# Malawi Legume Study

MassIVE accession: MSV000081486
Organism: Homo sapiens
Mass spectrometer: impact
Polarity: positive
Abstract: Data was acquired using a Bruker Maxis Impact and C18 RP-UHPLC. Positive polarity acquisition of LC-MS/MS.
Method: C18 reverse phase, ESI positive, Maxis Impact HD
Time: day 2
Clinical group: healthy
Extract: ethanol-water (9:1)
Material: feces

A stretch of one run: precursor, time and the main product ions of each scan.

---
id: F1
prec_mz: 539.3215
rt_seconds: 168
peak_mz: [100.079, 108.051, 147.044, 165.023, 166.086, 177.055, 183.119, 209.047, 243.934, 256.974, 277.192, 278.992, 308.069, 322.195, 333.160, 344.052, 364.731, 375.288, 403.015, 408.159, 430.121, 539.324]
intensity: [127, 105, 346, 80, 93, 99, 77, 80, 99, 123, 429, 77, 105, 83, 86, 99, 96, 93, 86, 102, 89, 1000]

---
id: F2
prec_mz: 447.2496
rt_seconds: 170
peak_mz: [127.091, 128.109, 132.099, 133.064, 145.097, 145.135, 146.137, 147.139, 160.080, 165.055, 198.126, 245.068, 264.123, 274.897, 285.111, 303.124, 304.134, 315.124, 381.139, 415.468, 445.234, 445.701]
intensity: [56, 107, 58, 130, 58, 1000, 89, 58, 93, 264, 56, 62, 58, 74, 105, 576, 76, 60, 74, 70, 107, 58]

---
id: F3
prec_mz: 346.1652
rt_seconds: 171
peak_mz: [81.072, 121.064, 133.079, 136.071, 140.108, 153.104, 160.068, 162.090, 166.056, 173.056, 175.083, 180.102, 187.098, 191.074, 201.060, 215.118, 241.152, 300.028, 311.136, 317.168, 335.171, 346.165]
intensity: [78, 85, 140, 82, 92, 123, 75, 92, 75, 92, 106, 99, 102, 317, 82, 116, 96, 96, 143, 102, 82, 1000]

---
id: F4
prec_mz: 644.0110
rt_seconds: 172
peak_mz: [123.043, 229.912, 318.134, 348.935, 358.119, 366.132, 397.184, 399.152, 428.022, 447.318, 448.142, 537.574, 543.939, 550.938, 580.932, 582.255, 631.757, 633.256, 640.248, 641.011, 641.381, 644.011]
intensity: [89, 68, 68, 68, 76, 71, 76, 118, 71, 71, 68, 71, 76, 71, 71, 105, 71, 74, 92, 208, 71, 1000]

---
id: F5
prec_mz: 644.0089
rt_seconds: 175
peak_mz: [182.107, 249.092, 283.095, 288.927, 352.049, 370.225, 451.507, 456.031, 478.514, 518.014, 520.511, 576.901, 577.153, 583.009, 583.243, 602.017, 622.033, 632.746, 640.999, 641.525, 642.009, 644.012]
intensity: [52, 37, 38, 37, 43, 36, 41, 44, 34, 52, 36, 47, 36, 44, 39, 60, 49, 44, 260, 70, 36, 1000]

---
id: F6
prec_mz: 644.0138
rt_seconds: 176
peak_mz: [100.072, 186.131, 206.966, 242.937, 265.036, 274.188, 276.081, 285.105, 287.139, 287.166, 406.925, 424.883, 448.239, 492.207, 498.682, 506.968, 601.011, 602.063, 641.005, 641.349, 641.507, 644.008]
intensity: [73, 81, 68, 66, 58, 85, 60, 55, 62, 79, 62, 62, 64, 62, 64, 73, 66, 70, 130, 66, 147, 1000]

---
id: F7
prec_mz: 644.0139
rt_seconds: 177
peak_mz: [87.052, 137.066, 186.121, 264.137, 308.159, 326.184, 339.048, 365.323, 371.981, 394.296, 405.218, 473.954, 475.981, 501.155, 503.996, 557.138, 562.166, 570.260, 575.100, 602.018, 641.502, 644.012]
intensity: [69, 74, 64, 67, 79, 64, 64, 84, 74, 62, 67, 74, 64, 107, 69, 93, 74, 81, 84, 260, 64, 1000]

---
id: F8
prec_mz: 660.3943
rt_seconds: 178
peak_mz: [95.082, 169.017, 185.096, 197.132, 212.140, 214.079, 273.117, 299.068, 341.022, 371.687, 381.455, 393.968, 403.242, 405.903, 436.704, 439.334, 513.317, 514.503, 529.289, 622.020, 641.015, 660.394]
intensity: [79, 87, 139, 95, 92, 79, 79, 76, 95, 90, 120, 79, 76, 76, 87, 82, 84, 87, 98, 139, 90, 1000]

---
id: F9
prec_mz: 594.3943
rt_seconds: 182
peak_mz: [135.001, 159.115, 178.110, 182.969, 183.031, 186.141, 215.068, 243.041, 397.005, 448.921, 497.176, 498.318, 500.868, 535.729, 545.377, 546.301, 557.203, 576.388, 576.441, 577.398, 578.391, 580.116]
intensity: [88, 68, 68, 97, 85, 80, 94, 77, 71, 68, 68, 85, 88, 105, 114, 97, 74, 1000, 71, 162, 182, 71]

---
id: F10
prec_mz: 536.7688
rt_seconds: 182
peak_mz: [86.097, 136.079, 142.941, 180.103, 204.977, 207.123, 282.136, 292.134, 336.934, 346.067, 351.099, 394.971, 397.203, 437.180, 457.166, 458.806, 478.286, 497.017, 527.764, 528.271, 528.775, 529.763]
intensity: [83, 104, 110, 149, 101, 119, 80, 83, 98, 95, 80, 95, 125, 89, 95, 83, 101, 95, 1000, 637, 128, 83]

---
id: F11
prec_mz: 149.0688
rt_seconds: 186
peak_mz: [88.032, 97.992, 104.052, 105.038, 106.051, 108.987, 114.013, 119.019, 124.008, 130.008, 132.001, 134.980, 137.989]
intensity: [684, 474, 500, 869, 895, 737, 948, 579, 763, 606, 1000, 816, 948]

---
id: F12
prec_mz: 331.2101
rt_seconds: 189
peak_mz: [83.058, 146.120, 149.061, 150.062, 151.072, 154.083, 179.017, 181.085, 203.992, 204.163, 206.119, 248.044, 250.116, 255.041, 261.090, 283.095, 283.206, 289.077, 303.118, 303.210, 329.195, 331.208]
intensity: [23, 21, 356, 21, 20, 20, 25, 20, 20, 33, 30, 28, 22, 26, 27, 24, 29, 30, 20, 28, 148, 1000]

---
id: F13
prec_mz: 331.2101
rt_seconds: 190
peak_mz: [119.088, 121.027, 131.975, 147.067, 149.060, 150.063, 150.081, 213.079, 220.032, 222.004, 226.083, 232.119, 248.139, 271.054, 280.161, 291.016, 294.059, 296.952, 299.687, 312.124, 329.189, 331.209]
intensity: [20, 20, 15, 18, 358, 39, 16, 20, 16, 18, 17, 18, 20, 16, 21, 22, 18, 16, 17, 18, 97, 1000]

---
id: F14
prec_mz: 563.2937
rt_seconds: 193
peak_mz: [115.039, 124.075, 178.091, 193.056, 273.958, 280.115, 295.098, 301.121, 363.125, 399.149, 457.204, 457.701, 458.727, 460.955, 461.030, 466.133, 512.227, 526.753, 527.247, 535.763, 536.258, 537.263]
intensity: [154, 158, 237, 136, 149, 158, 162, 136, 140, 154, 202, 360, 136, 136, 140, 136, 140, 346, 189, 1000, 342, 162]

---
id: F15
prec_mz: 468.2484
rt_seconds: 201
peak_mz: [206.112, 211.122, 225.136, 254.939, 271.140, 305.161, 326.150, 336.104, 343.165, 344.172, 345.177, 379.306, 379.993, 386.189, 398.250, 402.992, 431.474, 460.521, 466.006, 466.243, 466.298, 468.255]
intensity: [78, 171, 95, 123, 300, 92, 87, 95, 160, 717, 221, 81, 87, 90, 90, 120, 120, 115, 98, 182, 129, 1000]

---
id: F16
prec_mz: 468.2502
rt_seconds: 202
peak_mz: [137.052, 140.075, 145.103, 154.951, 155.084, 175.045, 180.100, 193.093, 200.983, 225.140, 243.104, 269.185, 285.159, 308.098, 344.176, 346.183, 370.293, 381.170, 384.031, 466.207, 466.262, 468.246]
intensity: [64, 96, 69, 78, 82, 66, 156, 64, 66, 128, 71, 71, 293, 78, 1000, 82, 110, 87, 85, 66, 108, 421]

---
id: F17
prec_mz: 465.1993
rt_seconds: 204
peak_mz: [102.091, 105.070, 123.049, 149.096, 151.005, 180.101, 224.891, 247.060, 275.140, 285.155, 295.732, 301.155, 310.080, 331.125, 344.169, 345.180, 382.004, 425.287, 447.192, 447.336, 463.187, 465.200]
intensity: [51, 50, 58, 63, 55, 51, 58, 68, 51, 65, 50, 58, 53, 56, 294, 65, 60, 56, 75, 62, 135, 1000]

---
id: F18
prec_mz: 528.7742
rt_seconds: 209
peak_mz: [85.029, 97.028, 115.035, 127.039, 133.051, 133.100, 145.051, 162.050, 163.062, 194.116, 197.130, 223.071, 231.086, 237.168, 255.211, 262.043, 295.106, 325.138, 352.087, 407.064, 457.209, 528.773]
intensity: [44, 36, 33, 38, 48, 37, 41, 38, 34, 29, 44, 35, 38, 34, 37, 32, 81, 47, 28, 28, 44, 1000]

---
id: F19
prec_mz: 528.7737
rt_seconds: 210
peak_mz: [86.096, 127.041, 135.083, 148.005, 163.059, 255.213, 273.224, 344.943, 388.458, 398.345, 407.178, 416.359, 417.358, 418.686, 457.205, 457.711, 479.134, 490.254, 519.760, 520.297, 521.747, 528.771]
intensity: [34, 37, 32, 32, 63, 70, 39, 33, 33, 33, 35, 55, 41, 30, 76, 31, 38, 32, 46, 36, 32, 1000]

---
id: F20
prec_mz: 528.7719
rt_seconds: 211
peak_mz: [115.036, 135.113, 145.042, 161.133, 163.028, 163.057, 178.081, 259.084, 273.219, 295.100, 329.063, 344.016, 398.328, 416.356, 417.353, 439.117, 453.747, 457.209, 457.710, 503.017, 519.770, 528.774]
intensity: [46, 21, 30, 29, 18, 33, 22, 20, 30, 26, 24, 18, 20, 54, 28, 19, 23, 53, 40, 20, 49, 1000]

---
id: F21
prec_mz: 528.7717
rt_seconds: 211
peak_mz: [91.039, 97.994, 109.102, 111.059, 133.048, 181.107, 185.134, 189.039, 223.060, 255.201, 315.085, 325.076, 325.103, 416.357, 419.985, 430.165, 479.132, 487.175, 520.264, 520.768, 521.257, 528.771]
intensity: [32, 26, 56, 24, 42, 35, 24, 36, 32, 29, 26, 43, 30, 80, 28, 26, 26, 33, 33, 52, 30, 1000]

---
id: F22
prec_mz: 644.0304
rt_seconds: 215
peak_mz: [115.084, 155.043, 182.071, 208.925, 213.123, 266.931, 285.218, 289.863, 333.211, 337.099, 379.299, 401.252, 444.297, 486.181, 515.311, 575.363, 592.368, 602.013, 602.618, 605.320, 641.001, 641.509]
intensity: [319, 308, 298, 362, 340, 308, 351, 298, 319, 404, 425, 308, 298, 298, 372, 351, 372, 319, 521, 308, 1000, 766]

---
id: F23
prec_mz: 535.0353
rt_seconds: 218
peak_mz: [120.086, 135.030, 163.029, 182.939, 188.080, 201.962, 232.997, 300.992, 302.988, 303.991, 311.969, 315.128, 345.026, 348.969, 349.974, 377.210, 443.221, 447.247, 466.256, 499.293, 519.259, 535.037]
intensity: [101, 85, 101, 85, 238, 131, 101, 101, 437, 156, 98, 112, 87, 268, 107, 107, 117, 150, 90, 87, 98, 1000]

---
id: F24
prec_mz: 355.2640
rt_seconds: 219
peak_mz: [81.070, 119.087, 124.086, 133.100, 145.101, 163.109, 178.136, 181.122, 191.005, 192.948, 197.128, 201.167, 207.122, 234.117, 235.151, 259.096, 271.203, 309.103, 326.662, 336.022, 353.238, 355.262]
intensity: [74, 93, 85, 66, 195, 77, 85, 82, 77, 66, 66, 93, 85, 77, 91, 102, 82, 88, 110, 110, 99, 1000]

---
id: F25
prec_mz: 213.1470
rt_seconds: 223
peak_mz: [82.982, 83.021, 84.959, 110.060, 125.982, 129.979, 143.994, 146.856, 153.068, 167.070, 171.968, 176.017, 177.988, 209.077, 213.146]
intensity: [54, 81, 132, 136, 81, 78, 88, 58, 92, 71, 95, 68, 88, 169, 1000]

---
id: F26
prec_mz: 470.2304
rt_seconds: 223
peak_mz: [84.083, 199.146, 201.017, 203.110, 213.137, 228.028, 344.174, 345.084, 345.113, 345.144, 346.147, 349.073, 351.411, 353.246, 357.653, 381.250, 415.072, 415.759, 450.098, 468.244, 468.307, 470.226]
intensity: [101, 98, 152, 132, 112, 112, 122, 115, 122, 1000, 250, 105, 139, 112, 105, 105, 105, 118, 95, 162, 355, 172]

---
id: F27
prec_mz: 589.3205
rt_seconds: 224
peak_mz: [164.072, 211.123, 224.131, 225.140, 265.132, 269.130, 270.133, 343.166, 344.170, 345.171, 464.212, 465.220, 466.236, 467.238, 587.281]
intensity: [36, 29, 13, 26, 11, 13, 13, 1000, 221, 15, 14, 23, 28, 34, 26]

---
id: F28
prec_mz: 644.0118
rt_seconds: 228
peak_mz: [123.117, 138.054, 149.058, 180.101, 221.042, 226.055, 236.113, 243.885, 327.180, 337.110, 357.128, 390.981, 397.316, 491.999, 516.512, 525.294, 548.548, 584.089, 608.396, 615.246, 640.250, 644.009]
intensity: [88, 63, 102, 65, 72, 60, 67, 74, 95, 86, 79, 86, 88, 63, 65, 77, 70, 74, 91, 63, 81, 1000]

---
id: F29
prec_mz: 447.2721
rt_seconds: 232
peak_mz: [97.065, 124.075, 126.015, 129.105, 145.100, 177.055, 221.079, 222.155, 226.009, 240.142, 262.123, 265.950, 273.175, 311.069, 323.121, 371.357, 384.128, 409.202, 419.135, 433.505, 445.254, 447.274]
intensity: [74, 64, 74, 72, 74, 74, 74, 74, 67, 69, 69, 90, 69, 85, 136, 85, 126, 74, 82, 69, 79, 1000]

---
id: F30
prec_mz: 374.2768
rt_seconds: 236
peak_mz: [81.070, 119.085, 131.085, 133.101, 145.100, 147.116, 159.116, 161.133, 185.131, 187.149, 199.148, 211.146, 213.164, 241.195, 245.154, 247.169, 261.184, 337.253, 355.263, 356.267, 357.269, 374.279]
intensity: [32, 45, 34, 43, 67, 53, 82, 40, 40, 35, 59, 35, 111, 35, 44, 34, 30, 41, 1000, 292, 40, 89]

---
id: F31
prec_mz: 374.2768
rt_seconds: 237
peak_mz: [119.084, 131.085, 133.100, 145.100, 147.116, 157.099, 159.117, 171.119, 173.132, 185.131, 199.149, 207.135, 213.163, 241.195, 245.156, 247.168, 337.251, 338.257, 355.263, 356.269, 357.268, 374.276]
intensity: [51, 28, 51, 44, 49, 33, 59, 28, 32, 39, 61, 30, 68, 40, 34, 38, 48, 35, 1000, 271, 29, 80]

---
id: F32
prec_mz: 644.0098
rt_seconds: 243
peak_mz: [128.952, 150.053, 180.106, 192.048, 194.087, 253.187, 303.170, 331.958, 342.120, 399.085, 443.226, 477.275, 516.673, 517.243, 531.130, 542.225, 602.025, 609.345, 641.002, 641.318, 641.498, 644.012]
intensity: [57, 51, 88, 63, 55, 57, 63, 51, 59, 53, 79, 65, 55, 114, 69, 63, 112, 55, 165, 92, 55, 1000]

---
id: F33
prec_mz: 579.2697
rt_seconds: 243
peak_mz: [133.065, 151.037, 166.087, 182.107, 192.105, 220.102, 246.017, 256.988, 271.067, 279.325, 291.169, 292.181, 307.071, 316.117, 417.922, 436.186, 454.186, 455.191, 456.204, 458.264, 465.297, 518.001]
intensity: [105, 143, 458, 67, 65, 176, 65, 69, 150, 65, 275, 103, 123, 96, 85, 333, 1000, 176, 91, 71, 78, 80]

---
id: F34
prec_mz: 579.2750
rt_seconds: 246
peak_mz: [142.937, 151.039, 166.086, 167.081, 180.097, 225.056, 234.116, 271.100, 289.106, 293.172, 298.104, 303.185, 340.236, 436.159, 436.184, 454.187, 455.192, 490.954, 549.187, 566.551, 577.282, 579.268]
intensity: [141, 220, 423, 77, 107, 68, 68, 165, 167, 70, 77, 85, 83, 117, 241, 1000, 280, 98, 103, 77, 120, 124]

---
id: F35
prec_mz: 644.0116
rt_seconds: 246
peak_mz: [147.062, 152.082, 162.093, 177.055, 178.083, 180.102, 196.931, 201.044, 204.085, 216.949, 299.151, 333.184, 366.041, 369.724, 381.116, 399.225, 480.227, 541.187, 577.678, 622.030, 624.303, 644.008]
intensity: [80, 77, 80, 80, 91, 180, 77, 103, 86, 80, 94, 89, 91, 86, 89, 77, 97, 91, 83, 118, 106, 1000]

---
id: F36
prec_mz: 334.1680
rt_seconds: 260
peak_mz: [84.079, 125.084, 142.067, 145.098, 149.060, 150.059, 166.088, 171.038, 172.024, 200.062, 203.048, 207.020, 209.937, 232.163, 237.155, 240.113, 246.157, 255.161, 258.121, 324.222, 329.198, 332.235]
intensity: [268, 282, 282, 408, 1000, 620, 352, 380, 282, 380, 296, 394, 394, 282, 352, 352, 296, 380, 338, 310, 437, 282]

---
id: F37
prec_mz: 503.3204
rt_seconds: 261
peak_mz: [117.092, 134.994, 168.914, 191.069, 225.055, 232.923, 239.140, 270.271, 271.030, 305.002, 349.135, 357.279, 366.079, 366.217, 378.208, 404.134, 451.319, 460.204, 460.895, 492.262, 500.738, 503.323]
intensity: [68, 66, 60, 77, 79, 66, 74, 79, 85, 79, 66, 79, 66, 66, 79, 60, 60, 60, 93, 88, 85, 1000]

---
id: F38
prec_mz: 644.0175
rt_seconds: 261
peak_mz: [142.939, 181.981, 199.020, 220.091, 241.187, 245.175, 257.201, 330.946, 361.293, 389.086, 399.335, 417.337, 426.162, 464.203, 470.203, 480.205, 564.349, 627.378, 628.000, 641.005, 641.329, 644.014]
intensity: [97, 88, 82, 76, 100, 82, 79, 73, 85, 73, 100, 85, 73, 100, 82, 100, 82, 91, 79, 114, 91, 1000]

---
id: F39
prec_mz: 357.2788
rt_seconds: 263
peak_mz: [101.059, 105.033, 147.118, 179.999, 181.118, 183.123, 187.146, 197.131, 207.131, 221.155, 247.168, 253.193, 265.194, 273.181, 289.071, 292.038, 328.025, 335.405, 339.272, 341.246, 355.262, 357.274]
intensity: [79, 90, 54, 62, 101, 58, 56, 56, 71, 103, 77, 58, 62, 69, 56, 66, 56, 69, 77, 56, 86, 1000]

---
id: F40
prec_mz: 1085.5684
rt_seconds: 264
peak_mz: [111.044, 129.054, 130.074, 213.080, 213.113, 213.969, 231.124, 232.124, 255.227, 341.152, 377.184, 383.277, 401.281, 441.116, 511.320, 539.250, 601.460, 676.752, 728.411, 758.381, 775.355, 921.500]
intensity: [179, 91, 64, 68, 953, 62, 1000, 132, 140, 87, 292, 85, 87, 68, 72, 72, 66, 66, 64, 66, 66, 64]

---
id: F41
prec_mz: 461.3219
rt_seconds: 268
peak_mz: [135.114, 150.057, 155.011, 176.038, 193.045, 194.116, 211.148, 215.150, 219.014, 221.138, 251.176, 258.958, 327.188, 332.953, 339.124, 344.126, 409.276, 410.160, 431.485, 458.817, 459.251, 461.327]
intensity: [68, 65, 79, 68, 73, 73, 76, 95, 68, 95, 68, 90, 65, 95, 84, 95, 95, 149, 87, 84, 95, 1000]

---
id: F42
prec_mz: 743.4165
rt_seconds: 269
peak_mz: [113.952, 151.089, 163.085, 180.104, 208.100, 303.152, 316.169, 317.180, 328.139, 328.167, 329.171, 391.219, 409.719, 442.255, 451.227, 452.244, 453.255, 454.252, 627.925, 644.021, 728.004, 743.419]
intensity: [94, 81, 142, 127, 81, 186, 135, 224, 86, 527, 145, 99, 89, 97, 280, 99, 1000, 252, 140, 130, 86, 109]

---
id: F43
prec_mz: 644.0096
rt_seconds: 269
peak_mz: [162.072, 217.166, 254.933, 335.009, 381.083, 381.162, 389.059, 393.167, 397.318, 439.238, 443.660, 492.254, 508.445, 535.942, 540.667, 554.134, 562.011, 575.218, 597.003, 601.790, 642.317, 644.011]
intensity: [88, 85, 88, 92, 119, 92, 92, 82, 82, 85, 85, 82, 85, 85, 95, 88, 95, 133, 85, 85, 129, 1000]

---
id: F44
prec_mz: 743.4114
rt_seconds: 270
peak_mz: [164.071, 180.100, 192.099, 194.110, 259.178, 268.147, 302.153, 303.174, 316.169, 317.187, 318.187, 328.158, 329.172, 376.712, 427.259, 428.230, 441.248, 451.230, 452.228, 453.246, 454.254, 644.016]
intensity: [215, 124, 84, 91, 84, 131, 82, 164, 131, 154, 79, 126, 107, 82, 79, 89, 164, 243, 100, 1000, 390, 103]

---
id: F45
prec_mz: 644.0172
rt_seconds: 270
peak_mz: [99.988, 153.150, 161.009, 245.944, 250.094, 262.921, 268.937, 284.920, 304.123, 305.968, 354.122, 355.137, 375.085, 472.288, 473.064, 506.723, 527.296, 602.022, 636.366, 640.996, 641.512, 644.015]
intensity: [65, 65, 67, 67, 79, 72, 107, 72, 91, 70, 70, 67, 77, 72, 70, 72, 67, 88, 79, 174, 79, 1000]

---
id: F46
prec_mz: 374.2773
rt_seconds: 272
peak_mz: [119.087, 131.085, 133.100, 145.101, 147.117, 159.116, 171.118, 173.132, 185.132, 199.148, 213.163, 227.180, 239.180, 245.152, 254.203, 255.212, 273.184, 337.252, 355.263, 356.266, 357.268, 374.278]
intensity: [30, 33, 38, 74, 49, 72, 39, 31, 33, 50, 50, 53, 130, 71, 65, 34, 37, 65, 1000, 283, 30, 106]

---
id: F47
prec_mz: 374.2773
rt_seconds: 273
peak_mz: [145.100, 147.116, 157.102, 159.117, 161.131, 171.116, 183.119, 185.133, 199.146, 213.164, 227.146, 227.177, 239.179, 245.153, 247.168, 254.202, 273.184, 337.252, 355.263, 356.267, 357.267, 374.276]
intensity: [52, 34, 31, 44, 26, 30, 24, 44, 53, 43, 24, 50, 103, 76, 27, 69, 33, 47, 1000, 279, 54, 116]

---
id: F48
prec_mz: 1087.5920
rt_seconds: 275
peak_mz: [111.044, 111.058, 129.053, 213.113, 214.111, 231.123, 232.120, 255.230, 257.092, 273.244, 293.118, 341.159, 359.166, 377.180, 378.189, 419.306, 485.358, 505.223, 506.217, 523.245, 651.296, 944.752]
intensity: [42, 35, 68, 724, 57, 1000, 79, 110, 36, 50, 54, 83, 52, 283, 38, 44, 35, 44, 42, 55, 70, 36]

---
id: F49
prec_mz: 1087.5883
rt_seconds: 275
peak_mz: [129.064, 213.112, 214.117, 231.122, 232.129, 239.093, 240.103, 255.229, 257.099, 272.113, 273.240, 275.105, 293.117, 341.155, 377.056, 377.180, 419.299, 431.287, 523.246, 613.291, 631.402, 1001.354]
intensity: [82, 486, 86, 1000, 98, 119, 82, 119, 119, 84, 69, 94, 73, 119, 71, 539, 120, 86, 128, 82, 71, 71]

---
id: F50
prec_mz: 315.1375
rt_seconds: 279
peak_mz: [99.986, 124.073, 138.090, 149.060, 162.016, 162.059, 166.088, 180.102, 181.102, 196.059, 214.075, 216.149, 222.046, 224.062, 236.052, 240.054, 242.060, 258.064, 273.174, 274.046, 301.159, 303.168]
intensity: [71, 246, 73, 914, 67, 75, 56, 1000, 198, 54, 114, 121, 276, 75, 58, 463, 54, 203, 60, 65, 222, 209]

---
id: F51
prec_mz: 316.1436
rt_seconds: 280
peak_mz: [122.059, 124.074, 134.096, 149.060, 150.062, 166.088, 180.101, 181.105, 196.058, 201.071, 204.035, 214.078, 222.042, 232.101, 240.052, 246.802, 258.065, 301.130, 301.152, 303.170, 304.182, 316.144]
intensity: [36, 101, 36, 372, 70, 74, 1000, 162, 37, 43, 45, 45, 124, 36, 182, 36, 181, 34, 80, 279, 68, 40]

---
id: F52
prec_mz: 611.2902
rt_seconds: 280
peak_mz: [146.058, 180.102, 181.109, 190.084, 202.083, 203.088, 301.156, 303.169, 311.135, 313.153, 314.156, 323.138, 325.153, 326.162, 345.111, 347.127, 365.139, 367.165, 383.329, 468.248, 490.227, 611.282]
intensity: [119, 360, 72, 65, 760, 76, 112, 242, 320, 1000, 107, 210, 553, 108, 64, 96, 83, 122, 67, 93, 208, 204]

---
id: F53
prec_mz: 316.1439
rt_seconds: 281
peak_mz: [96.083, 124.075, 131.031, 134.097, 138.091, 149.059, 150.064, 180.103, 181.104, 204.041, 206.047, 222.046, 223.045, 240.056, 242.066, 257.075, 258.063, 301.154, 302.158, 303.167, 307.068, 314.124]
intensity: [62, 258, 56, 72, 104, 476, 138, 1000, 118, 60, 114, 348, 54, 264, 156, 58, 126, 252, 80, 562, 68, 82]

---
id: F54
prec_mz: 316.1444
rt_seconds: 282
peak_mz: [122.061, 149.061, 150.063, 165.019, 166.084, 178.049, 180.103, 181.104, 193.059, 196.067, 201.074, 204.031, 213.146, 218.040, 222.035, 240.060, 241.057, 258.066, 274.077, 298.679, 301.166, 303.175]
intensity: [51, 573, 125, 56, 80, 86, 1000, 66, 58, 66, 55, 91, 48, 50, 80, 186, 96, 135, 48, 55, 98, 156]

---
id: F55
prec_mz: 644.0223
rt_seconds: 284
peak_mz: [111.118, 135.113, 161.135, 174.116, 207.063, 255.128, 274.276, 278.115, 346.134, 357.130, 362.090, 368.054, 413.040, 439.004, 491.359, 499.217, 526.130, 535.216, 556.549, 572.043, 625.071, 641.498]
intensity: [854, 584, 584, 625, 750, 604, 584, 584, 646, 1000, 563, 729, 604, 667, 646, 625, 604, 938, 667, 750, 563, 584]

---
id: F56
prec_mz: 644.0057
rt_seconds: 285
peak_mz: [110.100, 159.041, 159.119, 166.098, 227.033, 233.029, 260.919, 262.116, 265.218, 290.011, 336.090, 345.175, 363.108, 372.191, 388.922, 425.377, 443.242, 479.302, 503.187, 628.976, 640.902, 644.010]
intensity: [72, 66, 84, 81, 69, 75, 75, 75, 78, 110, 87, 107, 102, 102, 78, 110, 81, 75, 78, 75, 90, 1000]

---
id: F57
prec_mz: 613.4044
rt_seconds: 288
peak_mz: [141.019, 159.031, 177.041, 189.163, 313.149, 325.157, 365.148, 365.316, 366.323, 383.330, 384.336, 385.100, 401.342, 431.248, 493.199, 511.206, 541.354, 552.230, 559.370, 560.367, 577.392, 611.346]
intensity: [260, 120, 112, 190, 125, 138, 99, 276, 198, 1000, 354, 99, 125, 104, 185, 328, 154, 125, 151, 122, 302, 104]

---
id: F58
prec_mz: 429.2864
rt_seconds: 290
peak_mz: [81.065, 93.070, 119.084, 145.106, 171.116, 197.028, 198.104, 213.161, 228.980, 254.204, 255.208, 264.729, 315.093, 341.708, 359.161, 362.996, 376.218, 388.234, 411.151, 413.309, 414.307, 429.282]
intensity: [74, 96, 72, 72, 88, 72, 85, 80, 74, 85, 77, 109, 82, 77, 77, 96, 112, 74, 72, 255, 133, 1000]

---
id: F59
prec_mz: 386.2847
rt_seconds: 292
peak_mz: [81.068, 95.083, 109.103, 121.052, 123.114, 145.101, 162.016, 172.942, 183.176, 206.082, 210.077, 227.131, 230.199, 233.068, 256.218, 265.199, 276.144, 313.206, 320.996, 324.133, 341.968, 365.113]
intensity: [632, 1000, 803, 316, 342, 289, 434, 303, 908, 303, 342, 303, 355, 316, 461, 382, 303, 395, 461, 316, 316, 329]

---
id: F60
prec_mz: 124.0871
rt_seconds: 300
peak_mz: [123.056, 123.092, 124.034, 124.086]
intensity: [143, 117, 111, 1000]
